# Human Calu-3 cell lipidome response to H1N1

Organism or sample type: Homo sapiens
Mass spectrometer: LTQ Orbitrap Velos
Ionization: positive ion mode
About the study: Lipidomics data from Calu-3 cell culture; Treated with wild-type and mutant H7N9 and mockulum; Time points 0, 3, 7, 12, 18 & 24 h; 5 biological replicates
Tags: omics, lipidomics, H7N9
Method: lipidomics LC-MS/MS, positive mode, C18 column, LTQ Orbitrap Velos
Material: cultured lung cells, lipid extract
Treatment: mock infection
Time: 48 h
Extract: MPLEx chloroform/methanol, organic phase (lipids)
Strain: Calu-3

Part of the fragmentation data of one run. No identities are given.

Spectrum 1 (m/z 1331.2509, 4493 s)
large: 1314.332 / 1313.551 / 1271.616 / 1303.548 / 1179.978 / 1288.498 / 365.304 / 1291.562 / 715.876 / 493.507 / 517.125 / 1270.500 / 814.918 / 1301.409

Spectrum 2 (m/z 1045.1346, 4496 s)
large: 1017.117 / 1027.083 / 991.293 / 957.422 / 426.016 / 389.909 / 1024.191 / 1003.054 / 1006.060 / 717.916 / 929.212 / 801.873 / 975.902 / 999.259

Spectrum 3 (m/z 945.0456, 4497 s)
small: 884.876 / 605.580 / 910.301 / 645.734 / 907.646 / 860.943 / 578.525 / 647.679 / 781.134 / 625.661 / 931.253
large: 945.047 / 928.078 / 927.084

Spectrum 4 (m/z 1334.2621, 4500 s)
small: 962.810 / 1299.337 / 851.902 / 703.873 / 764.376 / 425.355 / 885.990
large: 1317.303 / 1316.205 / 1280.459 / 1273.610 / 709.870 / 1298.543 / 1288.288

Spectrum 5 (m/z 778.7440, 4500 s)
small: 186.078 / 495.238 / 663.765 / 769.352 / 236.876 / 468.865 / 456.543 / 99.015 / 228.996 / 301.125 / 92.939 / 352.177
large: 184.073 / 185.077

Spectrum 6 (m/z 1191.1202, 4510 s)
small: 902.825 / 757.747 / 1048.075
large: 1173.255 / 889.845 / 918.103 / 1155.523 / 1117.333 / 1135.902 / 1175.140 / 788.140 / 939.683 / 1145.157 / 1133.191

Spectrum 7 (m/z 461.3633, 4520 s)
small: 321.231 / 419.338 / 403.277 / 337.215
large: 443.409 / 303.256 / 289.206 / 141.081 / 401.264 / 444.224 / 452.480 / 307.147 / 155.144 / 405.268

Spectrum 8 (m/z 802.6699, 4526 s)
large: 183.974

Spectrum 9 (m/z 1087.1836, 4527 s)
small: 1051.633 / 1036.164 / 1043.335 / 1063.484 / 1066.131 / 1045.208 / 876.376 / 363.058 / 998.180 / 802.668 / 794.307 / 1047.528
large: 1087.172 / 1069.264

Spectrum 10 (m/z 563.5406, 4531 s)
small: 281.323 / 521.320 / 321.178 / 541.848 / 289.349 / 504.371 / 293.171
large: 563.545 / 545.520 / 546.562 / 547.440 / 503.309 / 307.311 / 505.374

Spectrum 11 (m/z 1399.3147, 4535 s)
small: 1301.278 / 546.735 / 581.470 / 1077.078 / 571.616 / 1219.433 / 1233.336 / 953.976 / 394.475 / 1325.237 / 701.033 / 535.577
large: 1383.483 / 1382.563

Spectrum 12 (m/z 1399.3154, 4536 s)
large: 1382.503 / 1380.855 / 1332.582 / 1351.355 / 1341.637 / 1355.482 / 1091.723 / 1363.496 / 1316.171 / 1324.585 / 573.613 / 1334.578 / 1352.686 / 741.680

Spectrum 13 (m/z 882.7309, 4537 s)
small: 865.099 / 600.471 / 599.554 / 822.638 / 864.139
large: 183.945

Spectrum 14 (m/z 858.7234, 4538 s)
small: 186.057 / 840.355
large: 184.017 / 841.510 / 185.094

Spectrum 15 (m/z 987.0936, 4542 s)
small: 659.717 / 968.799 / 715.805 / 713.698 / 689.702 / 575.629 / 631.614 / 685.682 / 688.691 / 686.846
large: 687.686 / 969.932 / 603.535 / 987.082

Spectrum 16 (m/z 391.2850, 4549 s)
small: 166.984 / 71.100
large: 279.119 / 148.967 / 113.072 / 261.065

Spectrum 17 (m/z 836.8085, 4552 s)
large: 818.688 / 777.785 / 778.753 / 820.879 / 392.349 / 777.117 / 803.017 / 819.882 / 725.777 / 806.938 / 564.630 / 803.998 / 563.533 / 724.712

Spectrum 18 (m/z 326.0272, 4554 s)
small: 223.978
large: 266.989 / 266.005 / 224.979

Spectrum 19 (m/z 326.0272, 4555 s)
small: 308.210 / 307.276 / 233.205 / 309.295 / 265.296
large: 265.993 / 267.052

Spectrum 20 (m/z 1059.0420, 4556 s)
small: 1042.533 / 682.750 / 1031.566 / 788.704 / 773.661 / 1029.995 / 658.779 / 769.589 / 674.880 / 732.003 / 1045.084 / 999.275
large: 1059.051 / 1023.614

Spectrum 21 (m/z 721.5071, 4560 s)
small: 661.449 / 594.588 / 704.568 / 185.092 / 465.378 / 702.951 / 583.761 / 593.303 / 663.349 / 533.435
large: 183.986 / 703.636

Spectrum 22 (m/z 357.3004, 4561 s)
small: 297.185 / 340.200 / 285.157 / 115.041 / 329.302 / 295.321 / 298.322 / 265.319 / 209.084 / 193.003
large: 357.296 / 339.262 / 269.076 / 245.256

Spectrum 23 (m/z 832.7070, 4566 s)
small: 814.832 / 186.044 / 815.747
large: 184.008 / 185.055

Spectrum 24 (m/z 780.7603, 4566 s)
large: 184.073 / 136.984 / 395.340 / 329.063 / 386.168 / 331.171 / 569.085 / 187.198 / 206.953 / 529.894

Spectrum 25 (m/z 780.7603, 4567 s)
large: 762.790 / 763.634 / 721.529 / 720.769 / 737.645 / 639.933 / 749.747 / 652.421 / 722.166 / 772.520 / 748.888 / 592.618 / 524.481 / 750.589

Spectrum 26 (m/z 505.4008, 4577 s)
small: 446.447 / 459.422 / 469.429 / 461.411 / 411.335 / 448.429 / 489.168 / 460.337 / 470.333
large: 487.436 / 488.367 / 496.773 / 445.399 / 447.293

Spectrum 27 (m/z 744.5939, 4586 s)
small: 504.422 / 493.339
large: 184.105 / 726.632 / 684.576 / 603.672 / 683.786 / 376.435 / 738.146 / 725.671 / 265.209 / 570.705 / 709.547 / 481.257

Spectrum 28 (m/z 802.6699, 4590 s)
large: 184.027

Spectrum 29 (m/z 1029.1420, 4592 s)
small: 969.528 / 991.287 / 992.236 / 1001.325 / 1020.444 / 968.406 / 1013.111 / 987.340 / 1019.324 / 994.239
large: 1012.180 / 1029.156 / 1010.561 / 1011.401

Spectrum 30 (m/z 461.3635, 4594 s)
small: 383.413 / 419.483 / 402.339 / 433.352 / 148.944
large: 443.410 / 141.172 / 289.301 / 303.224 / 155.195 / 444.393 / 401.344 / 307.270 / 403.308

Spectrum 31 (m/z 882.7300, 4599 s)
small: 823.785 / 625.678 / 600.552 / 626.843
large: 184.042

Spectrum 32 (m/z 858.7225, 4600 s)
small: 186.088
large: 184.037 / 185.001 / 841.277

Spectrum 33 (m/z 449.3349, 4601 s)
small: 391.255 / 142.118 / 290.249 / 440.768 / 403.257 / 413.420 / 417.337 / 309.206 / 408.229
large: 449.339 / 431.363 / 291.236 / 389.224 / 432.375

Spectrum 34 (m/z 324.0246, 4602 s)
small: 305.283 / 281.138 / 307.320
large: 263.967 / 265.067 / 306.176

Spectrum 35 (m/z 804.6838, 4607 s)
small: 786.696 / 591.399 / 787.590
large: 183.979

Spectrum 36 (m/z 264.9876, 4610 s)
small: 221.992 / 247.972
large: 222.977 / 264.987 / 223.978 / 224.979

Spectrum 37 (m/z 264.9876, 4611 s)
small: 205.131 / 248.286 / 135.123 / 125.149 / 207.185 / 137.170 / 169.189 / 209.153 / 204.257 / 203.112
large: 247.192 / 246.268 / 223.125 / 219.213

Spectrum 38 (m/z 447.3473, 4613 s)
small: 85.098 / 99.084 / 429.462 / 149.041
large: 289.101 / 141.086 / 307.186

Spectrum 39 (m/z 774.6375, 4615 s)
small: 756.596
large: 183.989

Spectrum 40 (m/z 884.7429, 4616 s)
small: 866.285 / 867.944 / 185.057 / 599.684 / 786.849 / 628.704 / 602.868 / 601.671 / 875.897 / 825.985 / 824.184 / 573.552
large: 184.024 / 867.100

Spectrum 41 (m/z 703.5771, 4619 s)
small: 339.310 / 695.254 / 504.405 / 667.580 / 391.375 / 668.592 / 687.467 / 643.301
large: 183.978 / 364.246 / 685.651 / 365.307 / 686.556 / 340.296

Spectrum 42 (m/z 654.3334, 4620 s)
small: 350.422 / 311.310
large: 636.675 / 637.503 / 594.513 / 635.984 / 596.857 / 593.651 / 619.475 / 609.463 / 595.896 / 597.753 / 623.319 / 527.925

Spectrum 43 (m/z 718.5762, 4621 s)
small: 700.027 / 660.754 / 682.645
large: 184.025 / 577.711 / 701.642 / 700.704

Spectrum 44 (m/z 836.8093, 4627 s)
small: 577.724 / 804.236 / 806.133 / 827.690 / 619.461 / 565.582 / 262.128
large: 777.641 / 818.718 / 778.705 / 819.692 / 653.724 / 537.642 / 738.652

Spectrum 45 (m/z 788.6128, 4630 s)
small: 728.446 / 770.314 / 184.993 / 603.444 / 729.577
large: 184.039 / 771.566

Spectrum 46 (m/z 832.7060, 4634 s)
small: 776.704 / 185.006 / 788.701 / 814.214 / 493.232 / 808.326 / 620.360 / 807.029 / 429.144 / 649.650 / 814.920 / 789.780
large: 184.057 / 773.653

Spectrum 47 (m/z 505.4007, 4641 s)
small: 445.101 / 446.938 / 496.292 / 469.486 / 496.984 / 463.372 / 379.274 / 403.259 / 283.153 / 473.141 / 460.374
large: 505.403 / 487.368 / 488.359

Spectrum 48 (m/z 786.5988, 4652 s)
large: 184.009

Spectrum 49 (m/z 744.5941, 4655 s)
small: 726.601 / 659.222 / 701.861 / 504.347 / 474.356 / 727.363 / 564.532
large: 184.084 / 684.281 / 725.819 / 603.742 / 685.429 / 681.989 / 604.572

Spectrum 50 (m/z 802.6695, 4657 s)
small: 784.682
large: 183.981

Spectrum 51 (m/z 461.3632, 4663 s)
small: 155.175 / 419.742 / 459.328 / 405.202 / 307.224
large: 443.397 / 303.155 / 444.354 / 452.683 / 401.198 / 289.134 / 321.308 / 433.294 / 403.290

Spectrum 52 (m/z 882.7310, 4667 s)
small: 600.560 / 823.824 / 599.542 / 822.796 / 616.533 / 625.597
large: 183.993

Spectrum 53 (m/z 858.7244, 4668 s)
small: 841.182 / 186.068
large: 183.981 / 184.996

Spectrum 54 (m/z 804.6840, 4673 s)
small: 787.684
large: 184.037

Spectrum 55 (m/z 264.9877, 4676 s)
small: 224.979 / 221.992
large: 222.976 / 264.987 / 223.978

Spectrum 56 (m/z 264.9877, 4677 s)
small: 229.173 / 149.079 / 209.057 / 123.137 / 177.191 / 248.301 / 237.123 / 127.027 / 219.115 / 166.177
large: 247.164 / 246.201 / 205.198 / 223.062

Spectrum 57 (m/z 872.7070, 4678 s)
small: 813.741 / 687.707 / 812.699 / 599.536 / 464.363 / 185.020 / 812.036
large: 183.964 / 854.710 / 855.765

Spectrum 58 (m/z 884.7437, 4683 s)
small: 867.611 / 824.605 / 185.058 / 601.766 / 849.098 / 504.487 / 853.157 / 841.981
large: 184.001 / 866.535

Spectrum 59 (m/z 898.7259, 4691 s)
small: 839.782 / 880.745 / 599.648 / 839.020 / 601.648 / 577.722 / 860.859 / 492.438 / 809.794 / 603.719 / 890.146
large: 184.021 / 881.682 / 880.010

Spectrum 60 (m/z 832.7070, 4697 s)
small: 814.739 / 186.063 / 815.738 / 773.572
large: 184.009 / 184.990
